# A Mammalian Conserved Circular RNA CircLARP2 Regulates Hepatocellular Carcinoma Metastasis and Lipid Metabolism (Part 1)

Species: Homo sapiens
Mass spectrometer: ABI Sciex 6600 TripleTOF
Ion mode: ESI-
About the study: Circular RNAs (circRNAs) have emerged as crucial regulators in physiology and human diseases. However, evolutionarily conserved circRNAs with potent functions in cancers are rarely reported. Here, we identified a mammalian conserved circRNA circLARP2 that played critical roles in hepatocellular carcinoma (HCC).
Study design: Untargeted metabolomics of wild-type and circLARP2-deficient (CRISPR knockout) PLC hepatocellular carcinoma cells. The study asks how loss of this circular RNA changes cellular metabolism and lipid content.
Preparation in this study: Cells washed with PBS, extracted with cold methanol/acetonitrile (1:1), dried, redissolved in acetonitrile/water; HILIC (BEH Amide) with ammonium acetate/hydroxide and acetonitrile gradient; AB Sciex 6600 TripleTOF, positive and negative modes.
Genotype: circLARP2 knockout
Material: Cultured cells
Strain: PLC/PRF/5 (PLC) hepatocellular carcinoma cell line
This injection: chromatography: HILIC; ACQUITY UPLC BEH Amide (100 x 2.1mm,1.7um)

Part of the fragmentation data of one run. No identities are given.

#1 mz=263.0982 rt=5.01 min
20-100%: m/z 147.072; 59.015
0-5%: m/z 181.072

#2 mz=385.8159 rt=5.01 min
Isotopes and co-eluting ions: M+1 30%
20-100%: m/z 141.016; 59.015; 116.072
0-5%: m/z 124.004

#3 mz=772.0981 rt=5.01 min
20-100%: m/z 444.082; 362.076; 305.019; 410.984; 387.020; 280.076; 198.075; 526.087; 328.989
5-20%: m/z 141.016; 223.016; 574.982; 492.982; 362.988; 608.091; 469.023
0-5%: m/z 445.074; 116.068

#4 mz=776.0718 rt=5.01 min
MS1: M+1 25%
20-100%: m/z 448.061; 366.046; 141.016; 530.066; 362.070; 305.022; 223.018; 444.079; 526.087
5-20%: m/z 284.052; 612.075; 280.080; 198.079; 387.020; 574.982; 280.064; 362.969; 410.981

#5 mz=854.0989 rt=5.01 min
20-100%: m/z 444.079; 526.087; 387.031; 362.076; 305.024; 469.029; 608.091
5-20%: m/z 141.016; 690.072; 551.038; 198.073; 223.014; 362.977; 366.062; 530.049; 280.076; 448.059; 284.038

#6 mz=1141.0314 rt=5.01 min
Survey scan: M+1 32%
20-100%: m/z 797.049; 633.037; 715.040; 879.050; 961.050; 551.032; 813.008; 977.019; 469.035
5-20%: m/z 895.024; 731.006; 387.020; 649.014; 305.031; 526.087; 798.045; 444.079; 1043.062

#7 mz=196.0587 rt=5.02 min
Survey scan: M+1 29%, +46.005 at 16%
20-100%: m/z 114.060
5-20%: m/z 59.014
0-5%: m/z 59.022; 68.054

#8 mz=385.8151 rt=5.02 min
20-100%: m/z 141.018; 59.014
5-20%: m/z 114.059
0-5%: m/z 124.004

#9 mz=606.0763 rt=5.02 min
20-100%: m/z 196.059; 141.018; 278.062; 223.018
5-20%: m/z 360.065; 328.979; 305.022
0-5%: m/z 114.059; 246.972; 284.059; 366.041; 410.996

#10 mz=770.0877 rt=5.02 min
20-100%: m/z 442.068; 360.063; 196.059; 387.023; 305.022; 278.062; 141.023; 223.018; 524.065
5-20%: m/z 469.023; 448.059; 606.076; 361.066; 366.049; 443.070
0-5%: m/z 530.062; 448.073

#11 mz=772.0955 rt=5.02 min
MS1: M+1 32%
20-100%: m/z 444.079; 362.078; 305.024; 198.077; 280.078; 387.028; 141.021; 442.065; 223.018; 360.063; 526.078
5-20%: m/z 196.061; 469.017; 524.082; 444.982; 278.059; 445.083; 608.084

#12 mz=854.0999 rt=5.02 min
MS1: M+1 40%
20-100%: m/z 444.085; 526.097; 387.028; 362.076; 410.984; 305.019; 469.029; 492.985; 608.098; 574.992
5-20%: m/z 656.992; 198.073; 328.989; 141.018; 223.022; 551.022; 690.091; 280.080

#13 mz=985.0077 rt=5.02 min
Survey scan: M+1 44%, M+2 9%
20-100%: m/z 739.006; 656.999; 821.008; 574.992
5-20%: m/z 903.008; 492.982; 410.987
0-5%: m/z 822.015; 740.003

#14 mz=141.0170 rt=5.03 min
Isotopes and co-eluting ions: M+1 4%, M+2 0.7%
20-100%: m/z 59.018

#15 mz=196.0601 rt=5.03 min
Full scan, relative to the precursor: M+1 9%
20-100%: m/z 59.013; 114.056

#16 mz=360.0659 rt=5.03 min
20-100%: m/z 114.057
5-20%: m/z 196.055; 59.014
0-5%: m/z 141.015

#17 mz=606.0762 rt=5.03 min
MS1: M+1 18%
20-100%: m/z 141.016; 196.061; 223.020
5-20%: m/z 305.021; 278.061; 360.062

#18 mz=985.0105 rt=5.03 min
20-100%: m/z 738.994; 656.999; 821.008; 574.988
5-20%: m/z 902.994; 410.992; 492.984; 739.995
0-5%: m/z 822.023; 902.944

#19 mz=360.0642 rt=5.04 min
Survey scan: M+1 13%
20-100%: m/z 114.059
5-20%: m/z 196.059; 59.017; 141.020

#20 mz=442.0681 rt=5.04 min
20-100%: m/z 196.059; 114.056; 141.020
5-20%: m/z 59.016

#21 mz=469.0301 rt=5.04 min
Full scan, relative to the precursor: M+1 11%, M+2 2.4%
20-100%: m/z 141.023
5-20%: m/z 59.014; 223.020

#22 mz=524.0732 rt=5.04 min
20-100%: m/z 141.018; 196.059
5-20%: m/z 114.056; 223.018; 59.013
0-5%: m/z 278.061

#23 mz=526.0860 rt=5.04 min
20-100%: m/z 198.075; 141.018; 196.063; 116.071
5-20%: m/z 114.056; 280.078; 116.972; 197.060
0-5%: m/z 278.064; 223.024

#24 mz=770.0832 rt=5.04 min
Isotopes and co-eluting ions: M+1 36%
20-100%: m/z 305.024; 387.025; 141.016; 442.070; 360.068; 223.018
5-20%: m/z 524.075; 278.061; 196.057; 469.023

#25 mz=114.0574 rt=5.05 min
20-100%: m/z 114.064; 114.054

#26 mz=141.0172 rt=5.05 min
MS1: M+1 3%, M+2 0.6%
20-100%: m/z 59.016

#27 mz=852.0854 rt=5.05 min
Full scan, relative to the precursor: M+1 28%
20-100%: m/z 387.025; 305.021; 524.071; 442.061; 469.031; 360.062; 606.068; 141.018
5-20%: m/z 223.018; 551.024; 196.057; 688.083; 278.063

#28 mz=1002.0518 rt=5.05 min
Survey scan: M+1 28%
20-100%: m/z 551.027; 469.025; 633.028; 387.025; 715.038; 305.018; 797.027
5-20%: m/z 879.048; 961.043; 141.016; 223.020; 634.050; 798.043; 470.030; 880.036; 388.020; 878.990
0-5%: m/z 552.040

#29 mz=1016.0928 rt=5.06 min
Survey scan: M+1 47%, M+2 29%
20-100%: m/z 688.079; 606.071; 524.074; 770.082; 469.034; 387.025; 633.035; 551.034; 852.096
5-20%: m/z 305.018; 715.027; 442.070; 360.059; 689.086; 797.055
0-5%: m/z 934.093; 223.022

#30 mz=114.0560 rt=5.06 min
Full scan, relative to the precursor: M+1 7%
20-100%: m/z 114.057; 114.067

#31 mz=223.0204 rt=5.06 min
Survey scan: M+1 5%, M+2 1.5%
20-100%: m/z 59.017

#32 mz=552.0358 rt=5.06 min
20-100%: m/z 141.016; 142.019
5-20%: m/z 223.018; 224.024; 59.013; 306.023; 305.023

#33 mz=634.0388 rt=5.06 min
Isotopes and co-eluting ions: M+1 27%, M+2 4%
20-100%: m/z 141.016; 306.025; 305.021; 223.018; 142.021; 224.024
5-20%: m/z 388.026; 387.016
0-5%: m/z 59.013

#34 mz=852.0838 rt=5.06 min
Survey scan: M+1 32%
20-100%: m/z 442.070; 524.068; 305.023; 360.062; 387.019; 141.019; 606.068; 223.018; 469.037
5-20%: m/z 306.023; 142.021; 196.059; 224.022; 688.064; 551.034; 278.063
0-5%: m/z 388.026; 525.068

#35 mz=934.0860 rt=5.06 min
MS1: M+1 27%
20-100%: m/z 387.025; 606.071; 469.028; 442.070; 524.071; 305.026; 551.027; 688.079
5-20%: m/z 633.032; 770.074; 360.062; 223.020; 141.016; 715.034
0-5%: m/z 388.026; 196.057

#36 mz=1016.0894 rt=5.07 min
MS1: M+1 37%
20-100%: m/z 688.075; 524.071; 770.066; 606.075; 469.025; 387.027; 551.027; 852.075; 633.032
5-20%: m/z 442.058; 305.026; 715.034
0-5%: m/z 689.063; 934.084; 360.064; 141.019

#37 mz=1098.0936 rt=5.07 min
20-100%: m/z 770.082; 551.030; 688.075; 715.042; 633.039; 852.071; 606.068; 934.076; 387.025; 469.028
5-20%: m/z 797.035; 305.018; 524.068; 1016.094; 879.048; 442.067
0-5%: m/z 771.076

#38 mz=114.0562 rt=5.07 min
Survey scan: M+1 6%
20-100%: m/z 59.016; 114.053; 68.052

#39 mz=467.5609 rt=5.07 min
20-100%: m/z 141.021; 59.013; 114.059; 220.983

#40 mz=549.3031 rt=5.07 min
20-100%: m/z 385.024; 141.021; 220.991; 303.051; 328.969; 466.030

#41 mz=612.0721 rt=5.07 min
20-100%: m/z 284.054; 366.054; 202.052
5-20%: m/z 448.064; 285.057; 141.018
0-5%: m/z 285.042

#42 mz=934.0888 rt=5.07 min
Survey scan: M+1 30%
20-100%: m/z 606.075; 442.070; 524.068; 387.028; 688.080; 469.026; 305.024; 551.034; 360.065
5-20%: m/z 770.090; 633.040; 410.992; 278.061; 141.018; 223.018
0-5%: m/z 607.083; 492.990; 574.995

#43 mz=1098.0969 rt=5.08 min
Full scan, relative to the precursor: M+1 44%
20-100%: m/z 770.090; 852.076; 606.065; 688.069; 715.031; 551.034; 934.085; 633.033
5-20%: m/z 469.029; 524.071; 387.022; 1016.096; 442.067; 771.093; 797.052; 305.016

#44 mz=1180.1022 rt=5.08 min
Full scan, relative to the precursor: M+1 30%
20-100%: m/z 852.092; 797.048; 1016.082; 633.036; 715.039; 770.079; 934.081; 688.072; 551.034; 879.049; 469.032; 961.062; 387.028
5-20%: m/z 1098.108; 606.069; 305.024; 524.058; 1043.043

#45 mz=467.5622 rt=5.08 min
20-100%: m/z 59.016; 141.025

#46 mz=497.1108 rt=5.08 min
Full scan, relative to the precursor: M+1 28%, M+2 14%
20-100%: m/z 196.059; 251.102; 114.057
5-20%: m/z 141.016; 59.017; 197.062

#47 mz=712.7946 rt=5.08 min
20-100%: m/z 196.057; 415.113; 251.100; 467.022; 141.018; 278.061; 333.115; 385.032; 466.959
5-20%: m/z 114.056; 220.964; 223.020; 277.181; 333.087; 384.015; 384.913; 442.079; 466.937

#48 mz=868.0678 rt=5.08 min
20-100%: m/z 442.073; 305.021; 524.062; 360.054; 387.022; 469.032; 606.055
5-20%: m/z 196.057; 223.018; 524.039; 540.073; 540.099; 551.041; 606.114; 622.054; 633.036; 141.030; 274.819

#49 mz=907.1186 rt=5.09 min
20-100%: m/z 579.110; 497.095; 360.065; 442.076; 524.078; 387.028; 469.017; 661.122; 141.015; 497.117; 552.041; 606.075; 743.129; 305.011
5-20%: m/z 196.055; 223.024; 415.107; 551.028

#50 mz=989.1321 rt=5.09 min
20-100%: m/z 387.020; 606.075; 661.114; 743.102; 469.023; 579.116; 305.024; 524.058; 141.020; 442.064; 551.034; 633.040; 497.108; 825.115; 825.152; 223.016; 360.078; 497.095

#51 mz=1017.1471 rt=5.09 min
20-100%: m/z 689.079; 771.077; 387.025; 524.075; 607.072; 525.069; 469.026; 688.080; 853.085; 634.041; 551.021; 552.034; 443.072; 770.071
5-20%: m/z 606.075; 633.033; 305.026; 442.055

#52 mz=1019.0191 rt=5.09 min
20-100%: m/z 690.976; 794.959; 469.032; 876.980; 387.022; 525.069; 526.993; 551.024; 689.060; 691.087; 876.992; 608.978; 634.037; 690.079; 772.979; 773.088; 854.995; 773.025

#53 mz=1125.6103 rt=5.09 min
20-100%: m/z 633.033; 798.044; 797.048; 715.035; 716.035; 551.024; 634.044; 469.026; 880.054; 962.060; 387.020; 879.053; 552.031; 961.049
5-20%: m/z 305.019; 470.024; 1044.069; 141.016

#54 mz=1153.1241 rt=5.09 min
20-100%: m/z 551.028; 633.029; 715.039; 469.032; 387.020; 634.030; 797.036; 305.016; 880.058; 552.034; 798.040; 716.024; 879.029; 989.112; 634.065; 961.036; 770.075; 825.119

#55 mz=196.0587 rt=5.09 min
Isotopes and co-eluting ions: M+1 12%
20-100%: m/z 114.061
5-20%: m/z 59.019

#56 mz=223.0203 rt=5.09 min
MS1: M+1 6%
20-100%: m/z 59.017

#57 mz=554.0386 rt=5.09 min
20-100%: m/z 141.018; 142.022; 143.021; 224.022
5-20%: m/z 144.025; 197.066; 114.054; 196.059; 225.022; 308.025; 115.060; 305.026; 223.016; 143.988; 198.073; 226.029; 306.025; 307.019

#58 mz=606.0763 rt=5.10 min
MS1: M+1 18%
20-100%: m/z 196.061; 141.019; 278.061; 360.062
5-20%: m/z 223.020; 305.023; 114.055

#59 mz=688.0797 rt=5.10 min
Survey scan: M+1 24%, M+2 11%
20-100%: m/z 360.065; 196.061; 141.018; 278.059; 305.026; 442.067; 223.020
5-20%: m/z 387.019; 114.055
0-5%: m/z 361.065

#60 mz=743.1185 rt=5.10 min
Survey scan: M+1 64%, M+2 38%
20-100%: m/z 196.059; 360.065; 141.014; 278.066; 305.021; 223.020; 442.070
5-20%: m/z 387.030; 497.101; 415.098; 251.098
0-5%: m/z 114.055; 333.095; 333.102; 497.129; 524.065

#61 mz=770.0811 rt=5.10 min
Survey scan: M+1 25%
20-100%: m/z 442.067; 360.062; 305.023; 387.019; 278.059; 524.074; 196.059; 141.018; 223.018
5-20%: m/z 469.028
0-5%: m/z 606.065; 443.078

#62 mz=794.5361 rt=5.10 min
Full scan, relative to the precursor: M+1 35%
20-100%: m/z 360.062; 442.073; 305.019; 278.066; 141.014; 524.068; 196.059; 387.025; 223.016
5-20%: m/z 361.070; 443.084; 469.028; 606.072
0-5%: m/z 279.055; 358.938; 410.975; 468.995; 525.069

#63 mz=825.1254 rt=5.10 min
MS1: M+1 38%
20-100%: m/z 387.022; 579.096; 305.019; 442.061; 360.062; 524.077; 497.114; 415.098; 196.057; 141.021; 469.022; 223.018; 551.040; 579.123; 278.068; 360.041
5-20%: m/z 278.075; 333.102

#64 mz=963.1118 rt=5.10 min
20-100%: m/z 635.042; 471.036; 553.041; 469.025; 470.030; 387.022; 551.027; 389.026; 717.035; 633.043; 634.047; 305.023; 552.037; 388.026
5-20%: m/z 799.048; 716.034; 307.029; 715.031

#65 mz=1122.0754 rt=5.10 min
20-100%: m/z 958.040; 635.038; 1040.049; 876.052; 794.059; 471.027; 469.031; 553.021; 389.029; 633.039; 958.976; 305.021; 387.022; 551.031; 634.036; 717.042; 1040.983
5-20%: m/z 307.034

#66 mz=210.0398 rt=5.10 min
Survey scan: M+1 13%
20-100%: m/z 128.036
0-5%: m/z 45.994; 82.032

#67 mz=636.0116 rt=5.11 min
20-100%: m/z 141.016; 306.025; 143.024; 223.018; 307.024; 142.019; 305.019; 224.024; 308.035
5-20%: m/z 225.022; 389.040; 390.038; 226.031; 144.029; 143.993; 388.029
0-5%: m/z 128.037; 225.999

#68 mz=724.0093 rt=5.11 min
20-100%: m/z 314.022; 396.022; 478.024
5-20%: m/z 141.019; 560.035; 232.021; 305.023; 223.020; 306.035
0-5%: m/z 142.022; 143.022; 306.016; 307.022; 307.039; 387.025; 389.029; 390.033; 396.987

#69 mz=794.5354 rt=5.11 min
20-100%: m/z 396.022; 478.039; 314.027; 630.973; 410.986; 630.941; 141.019; 305.016; 384.034; 396.005; 466.014; 466.934; 467.019; 548.010; 548.935; 549.047; 560.019
5-20%: m/z 232.017

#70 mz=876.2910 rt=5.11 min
20-100%: m/z 630.038; 712.043; 466.027; 548.026; 712.973; 410.981; 492.990; 548.053; 630.980; 548.945; 574.974; 794.024; 794.051; 794.962
5-20%: m/z 328.986; 384.023; 466.955; 549.027

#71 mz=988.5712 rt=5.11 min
20-100%: m/z 387.028; 469.038; 305.026; 551.027; 715.038; 633.029; 141.016; 688.083; 524.065; 797.059; 606.068
5-20%: m/z 223.018; 879.057; 961.048; 442.073; 770.074; 716.046; 360.059

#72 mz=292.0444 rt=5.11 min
20-100%: m/z 128.037

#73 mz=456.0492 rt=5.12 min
20-100%: m/z 128.036; 210.039
5-20%: m/z 232.021
0-5%: m/z 141.016

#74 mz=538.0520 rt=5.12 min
20-100%: m/z 210.037; 128.040; 314.024
5-20%: m/z 141.018; 232.021
0-5%: m/z 143.021; 142.019; 292.043
